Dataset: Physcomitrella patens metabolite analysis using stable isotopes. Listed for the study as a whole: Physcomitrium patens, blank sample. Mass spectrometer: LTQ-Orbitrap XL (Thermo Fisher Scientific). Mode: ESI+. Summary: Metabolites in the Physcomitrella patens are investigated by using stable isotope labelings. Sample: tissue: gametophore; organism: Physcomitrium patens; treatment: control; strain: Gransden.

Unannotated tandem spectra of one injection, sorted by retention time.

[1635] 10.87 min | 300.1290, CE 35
121.063 100
269.942 2
280.947 2
281.878 9
282.746 90

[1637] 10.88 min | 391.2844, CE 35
149.083 100
166.976 22
278.849 35
327.313 3
332.298 2
373.396 1

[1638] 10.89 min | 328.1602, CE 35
103.132 14
120.968 57
124.048 14
184.958 8
216.946 9
268.031 15
269.318 31
282.223 31
283.005 18
284.062 26
285.042 8
286.082 14
286.953 44
300.285 11
306.336 27
310.012 100
311.092 25
319.070 11

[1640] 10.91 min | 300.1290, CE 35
103.086 16
121.141 100
269.933 2
282.190 12
282.823 80
283.933 2

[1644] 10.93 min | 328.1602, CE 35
121.150 100
123.852 41
175.160 21
179.100 20
230.256 23
269.121 30
269.972 25
281.860 45
282.809 47
284.170 20
285.070 38
287.066 63
300.195 28
304.071 25
307.816 20
309.384 85
310.140 76
310.960 40

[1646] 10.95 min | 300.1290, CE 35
103.097 18
121.037 100
211.960 1
255.092 1
256.983 1
264.874 1
269.935 1
281.018 5
282.231 27
282.899 80
284.005 3

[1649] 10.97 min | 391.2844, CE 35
149.134 100
166.966 27
214.132 2
259.182 2
260.123 6
260.731 7
279.120 28
327.323 6
332.300 3
372.973 3

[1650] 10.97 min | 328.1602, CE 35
121.155 47
187.056 17
216.035 18
246.762 13
252.172 19
256.712 13
265.895 14
269.896 13
275.239 16
283.225 37
285.255 13
286.981 64
291.220 17
302.182 14
308.130 18
309.752 100
311.216 37
319.078 13

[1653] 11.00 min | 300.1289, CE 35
121.073 100
258.925 2
269.987 1
281.203 4
282.132 21
282.867 85

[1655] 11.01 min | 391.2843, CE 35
149.035 100
167.048 20
278.838 36
327.317 4
332.241 1
373.074 2

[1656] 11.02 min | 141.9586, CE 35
98.054 100
113.958 12
123.139 1

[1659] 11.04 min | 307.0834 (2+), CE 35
130.121 79
132.211 3
231.189 2
242.734 26
260.682 4
265.953 3
269.649 29
275.592 40
289.142 13
298.574 79
355.031 100
356.109 4
381.025 5
409.133 13
466.218 2
484.072 63
485.145 3
538.152 13

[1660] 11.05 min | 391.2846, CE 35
149.073 100
167.047 28
259.224 3
260.116 7
260.728 8
278.976 37
299.107 2
327.353 2
332.278 3
373.073 3

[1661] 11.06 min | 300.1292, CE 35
103.107 15
121.082 100
223.276 1
255.818 1
259.088 3
266.870 1
270.021 1
281.825 17
282.848 97
285.047 1
294.190 1

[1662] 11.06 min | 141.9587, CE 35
98.010 100
114.052 11
123.092 1

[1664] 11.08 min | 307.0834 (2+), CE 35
130.108 84
131.018 5
242.731 32
260.743 6
265.883 8
269.741 33
275.672 51
289.185 11
298.744 92
299.744 8
355.119 100
356.141 14
357.074 8
381.079 8
409.124 14
484.086 49
485.176 13
538.167 12

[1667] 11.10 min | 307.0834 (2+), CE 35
130.079 86
131.172 4
242.783 25
269.699 34
275.585 33
276.247 10
289.106 6
298.571 63
299.190 13
355.074 100
356.161 13
380.986 7
409.211 11
466.195 4
484.081 66
485.104 13
538.151 13
539.137 5

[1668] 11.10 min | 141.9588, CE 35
98.035 100
113.953 11
123.122 1
124.089 1

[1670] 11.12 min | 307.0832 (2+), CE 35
130.108 91
242.720 33
265.973 5
269.718 39
275.745 51
276.681 5
289.222 5
298.614 79
299.357 23
355.135 100
356.084 14
357.089 10
381.005 7
409.076 12
484.110 58
485.103 10
486.094 5
538.123 14

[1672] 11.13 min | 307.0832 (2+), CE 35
130.114 92
131.188 4
242.633 22
243.296 6
269.604 28
270.205 6
275.678 51
289.236 5
298.562 73
299.190 15
355.051 100
356.194 10
381.053 7
409.079 14
484.069 60
485.042 10
538.206 17
539.307 3

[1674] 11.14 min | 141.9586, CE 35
98.049 100
101.093 1
114.040 11

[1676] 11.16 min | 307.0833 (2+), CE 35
130.070 89
131.164 6
242.660 22
243.285 8
269.681 31
275.702 49
289.253 5
298.683 84
299.650 7
355.127 100
356.104 10
357.146 9
380.977 6
409.107 12
484.058 56
485.091 11
486.198 5
538.097 14

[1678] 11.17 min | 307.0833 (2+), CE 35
130.065 84
131.108 4
179.107 2
231.166 3
242.730 30
269.723 32
275.706 52
289.222 3
298.681 79
355.134 100
356.203 10
381.122 5
409.191 13
410.274 2
484.073 57
485.032 10
538.096 15
539.305 3

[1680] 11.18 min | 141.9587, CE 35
98.038 100
101.046 1
114.009 11
124.107 1

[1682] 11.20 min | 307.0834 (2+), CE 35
130.079 100
242.758 34
260.796 6
265.800 16
269.766 38
270.831 5
275.699 49
276.670 6
298.555 78
299.412 28
355.080 100
356.140 17
357.052 6
381.144 8
409.053 12
484.122 61
485.107 12
538.164 16

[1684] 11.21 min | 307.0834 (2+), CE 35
130.057 83
131.161 4
231.146 3
242.704 28
260.851 3
265.952 3
269.746 36
275.726 45
298.707 89
355.130 100
356.188 11
381.086 6
409.087 12
466.073 3
484.121 62
485.108 9
538.125 15
539.142 3

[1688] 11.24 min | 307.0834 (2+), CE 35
130.083 89
131.150 5
242.818 31
265.991 8
269.720 39
275.725 46
276.611 6
289.120 5
298.722 100
299.746 7
355.089 92
356.147 13
357.162 8
381.089 8
409.071 13
484.017 63
485.185 10
538.102 13

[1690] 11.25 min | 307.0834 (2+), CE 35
130.099 85
131.174 5
179.111 2
231.113 3
242.775 33
260.852 4
265.745 4
269.740 35
275.727 47
298.712 100
355.138 100
356.089 12
381.131 7
409.095 14
484.139 67
485.169 12
538.134 15
539.167 3

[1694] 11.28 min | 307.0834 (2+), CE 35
130.083 96
242.747 32
269.695 32
270.729 5
275.690 55
276.674 6
289.045 6
298.679 96
299.758 7
355.055 100
356.053 15
357.121 9
381.016 8
409.108 12
484.104 63
485.075 11
486.192 6
538.145 12

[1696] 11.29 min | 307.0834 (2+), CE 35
130.079 88
131.215 4
242.765 31
261.063 4
269.686 32
275.609 38
276.230 7
298.521 74
299.220 16
355.105 100
356.180 12
381.118 7
409.101 12
466.118 4
484.134 58
485.116 9
538.153 13
539.185 3

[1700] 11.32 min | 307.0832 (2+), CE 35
130.061 91
131.106 6
242.745 31
265.957 6
269.750 32
275.776 44
276.675 6
289.076 7
298.610 79
299.348 22
355.096 100
356.096 14
357.105 9
409.027 13
484.056 55
485.113 10
486.189 6
538.189 13

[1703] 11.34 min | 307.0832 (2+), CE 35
130.096 97
131.142 3
242.754 30
269.638 29
270.285 7
275.564 42
276.166 9
289.113 4
298.667 92
355.105 100
356.159 14
381.011 8
409.119 11
466.123 3
484.116 67
485.086 10
538.125 14
539.261 5

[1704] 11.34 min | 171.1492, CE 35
69.087 2
83.066 8
91.026 2
91.913 4
97.092 6
107.147 15
111.152 36
113.007 3
127.113 5
130.167 21
139.049 2
141.179 13
142.119 6
142.981 11
153.154 100
153.932 2
159.168 4

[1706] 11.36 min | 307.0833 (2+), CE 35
130.128 92
242.714 29
265.949 11
269.752 32
275.733 46
276.635 6
288.204 6
289.053 10
298.536 76
299.332 27
355.132 100
356.152 11
357.079 7
381.083 6
409.067 14
484.083 57
485.107 12
538.166 15

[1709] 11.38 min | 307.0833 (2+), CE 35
130.096 89
131.190 4
242.776 31
269.586 30
270.231 6
275.727 40
288.859 4
298.588 68
299.224 20
355.092 100
356.166 13
380.981 4
409.078 16
466.203 4
484.097 66
485.198 12
538.157 15
539.176 3

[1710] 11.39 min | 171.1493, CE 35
72.106 17
89.115 100
97.111 1
130.089 2
135.100 1
143.168 2
153.023 11

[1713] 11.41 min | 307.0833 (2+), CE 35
130.107 86
179.098 3
231.187 3
242.722 26
260.870 5
266.129 6
269.640 41
275.615 47
289.036 10
298.604 92
355.092 100
380.965 5
409.069 14
466.116 4
483.253 4
484.103 56
485.062 5
538.227 17

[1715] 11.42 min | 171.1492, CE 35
71.004 1
113.099 4
125.134 15
126.078 3
127.075 11
127.871 1
129.057 20
130.071 15
139.043 7
141.042 4
143.073 16
149.910 10
153.130 100
161.906 3
162.903 3

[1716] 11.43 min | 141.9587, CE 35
98.040 100
114.015 12
121.648 1
124.174 2

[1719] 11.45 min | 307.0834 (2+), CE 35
130.083 84
242.755 33
260.605 4
265.336 3
265.964 11
269.648 30
272.944 4
275.636 42
288.735 12
289.855 3
298.665 80
355.093 100
356.130 7
381.018 9
409.203 13
484.103 52
485.098 6
538.040 17

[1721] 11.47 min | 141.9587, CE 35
98.026 100
114.100 12
124.142 1

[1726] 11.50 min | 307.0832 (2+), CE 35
130.114 68
242.761 32
261.083 4
265.883 23
269.574 25
275.651 44
288.388 4
289.043 18
298.522 89
299.233 4
355.165 100
356.187 4
380.929 5
409.091 12
466.267 3
484.102 56
485.180 5
538.196 15

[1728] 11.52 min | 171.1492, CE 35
73.099 15
82.999 7
90.004 2
96.928 2
100.899 9
109.096 13
114.058 2
115.120 2
125.039 10
126.155 4
128.942 9
129.985 11
141.106 5
143.126 20
147.994 2
153.150 100
156.135 5
162.022 6

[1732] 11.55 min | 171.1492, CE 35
72.085 14
89.125 100
109.138 1
110.033 1
111.093 4
130.093 2
143.148 2
153.126 12

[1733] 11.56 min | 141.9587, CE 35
98.007 100
114.000 10
124.136 2

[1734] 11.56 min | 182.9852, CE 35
139.141 5
141.996 100
154.965 1
159.860 2
165.141 3

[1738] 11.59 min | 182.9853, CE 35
123.129 2
139.083 6
141.989 100
155.142 2
159.811 3
165.072 4

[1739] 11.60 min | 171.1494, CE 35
72.096 18
89.098 100
130.101 2
143.116 2
153.104 12

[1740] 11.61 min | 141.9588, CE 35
98.025 100
114.048 10
124.148 2
132.867 2

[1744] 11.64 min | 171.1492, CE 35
59.077 2
67.068 2
81.095 2
115.065 3
127.111 12
128.008 1
129.171 9
130.052 13
130.840 8
139.061 2
143.119 22
147.104 9
147.819 6
151.153 4
153.130 100
154.140 3
158.954 4

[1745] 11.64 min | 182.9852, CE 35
123.126 2
139.017 6
141.979 100
155.192 2
165.190 3

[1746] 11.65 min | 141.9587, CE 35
98.041 100
114.025 10

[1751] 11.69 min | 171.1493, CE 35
72.093 100
83.061 3
89.862 1
97.133 3
111.076 29
111.960 1
113.090 5
125.039 9
126.053 1
128.049 2
135.165 12
139.102 1
143.183 5
148.089 5
150.054 3
153.027 63
154.134 3
159.002 9

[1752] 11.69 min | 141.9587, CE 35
98.040 100
114.009 11
123.129 1

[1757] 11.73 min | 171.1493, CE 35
89.120 100
110.119 1
111.039 3
125.088 3
134.143 1
135.166 2
143.164 2
153.122 9

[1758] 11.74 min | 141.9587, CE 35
97.999 100
114.018 11

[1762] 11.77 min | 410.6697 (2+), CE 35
217.188 8
250.336 1
273.034 1
281.644 43
282.270 4
304.303 1
314.722 4
337.551 4
346.133 100
346.752 10
379.124 3
401.636 2
402.276 4
433.138 2
562.333 1

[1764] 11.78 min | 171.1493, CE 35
89.109 100
111.136 4
130.156 1
135.170 2
143.141 1
149.952 1
153.153 12

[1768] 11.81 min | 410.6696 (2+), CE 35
217.188 8
273.069 2
281.715 37
304.370 2
314.580 3
337.591 3
346.218 100
379.257 2
401.985 5
433.138 1
562.304 2

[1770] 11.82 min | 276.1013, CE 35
200.127 100
202.180 3
232.116 11
244.100 41
258.052 2

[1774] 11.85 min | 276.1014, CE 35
200.112 100
202.215 3
232.103 11
244.117 38
258.182 1

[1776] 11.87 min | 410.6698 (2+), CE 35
217.220 8
250.226 1
281.693 40
304.229 1
314.893 3
337.605 2
346.232 100
401.641 3
402.365 3
562.445 2

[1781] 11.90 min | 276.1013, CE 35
186.012 1
200.098 100
202.099 4
232.139 12
234.860 1
244.131 41
257.980 4

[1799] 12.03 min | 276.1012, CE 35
200.117 100
202.038 3
232.151 10
244.140 41
258.183 2

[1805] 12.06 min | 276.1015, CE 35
200.131 100
202.208 3
232.135 12
244.082 44
258.186 1

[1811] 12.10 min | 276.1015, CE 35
200.125 100
202.185 2
232.169 10
244.147 45
257.995 3

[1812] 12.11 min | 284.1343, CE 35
105.044 100
123.165 1
134.176 3
137.178 1
149.087 2
163.111 2
184.216 1
211.240 1
238.002 1
239.023 3
239.903 1
247.307 6
248.232 4
256.119 2
262.809 2
267.015 24
268.051 2
277.836 1

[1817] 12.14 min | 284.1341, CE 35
95.101 6
105.107 100
109.136 3
134.161 3
135.152 10
149.173 4
151.174 3
211.911 4
238.076 2
239.068 4
247.288 5
248.107 4
253.913 3
265.209 18
266.231 35
266.927 34
268.146 2
275.721 2

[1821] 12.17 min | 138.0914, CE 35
121.100 100

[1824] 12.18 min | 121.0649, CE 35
91.034 100
99.947 2
112.138 6

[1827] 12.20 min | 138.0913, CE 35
121.113 100

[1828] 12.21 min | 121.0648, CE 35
79.208 1
91.147 9
93.104 100
103.123 8

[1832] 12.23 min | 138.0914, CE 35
121.122 100

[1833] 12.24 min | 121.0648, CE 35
93.948 2
95.053 3
98.005 2
103.099 100
111.987 3
